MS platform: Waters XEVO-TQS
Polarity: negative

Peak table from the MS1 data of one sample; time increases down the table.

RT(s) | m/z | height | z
378 | 141.282 | 1.7e6 | -
378 | 255.297 | 1.2e6 | -
378 | 255.233 | 1.2e6 | -
378 | 169.002 | 6.4e5 | -
381 | 172.651 | 3.4e6 | -
381 | 117.083 | 1.7e6 | -
381 | 242.558 | 1.0e6 | -
381 | 164.585 | 5.9e5 | -
381 | 164.969 | 4.2e5 | -
383 | 173.164 | 2.8e6 | -
383 | 140.514 | 1.0e6 | -
383 | 219.064 | 8.4e5 | -
383 | 197.170 | 5.6e5 | -
386 | 140.962 | 2.2e6 | -
386 | 154.790 | 1.9e6 | -
386 | 155.238 | 9.9e5 | -
388 | 94.419 | 1.5e6 | -
388 | 161.128 | 1.1e6 | -
388 | 114.458 | 1.1e6 | -
388 | 123.677 | 1.0e6 | -
388 | 255.041 | 8.9e5 | -
388 | 240.765 | 5.5e5 | -
388 | 62.216 | 5.2e5 | -
391 | 325.072 | 1.2e6 | -
391 | 116.506 | 1.1e6 | -
394 | 240.829 | 8.5e5 | -
394 | 240.509 | 3.9e5 | -
396 | 154.918 | 1.8e6 | -
396 | 174.380 | 1.5e6 | -
396 | 118.747 | 7.8e5 | -
396 | 234.684 | 5.4e5 | -
399 | 94.483 | 2.2e6 | -
399 | 195.314 | 1.1e6 | -
399 | 221.113 | 9.6e5 | -
399 | 195.762 | 8.0e5 | -
399 | 233.084 | 7.6e5 | -
399 | 61.576 | 6.8e5 | -
399 | 77.133 | 6.8e5 | -
402 | 173.100 | 3.4e6 | -
402 | 242.686 | 9.6e5 | -
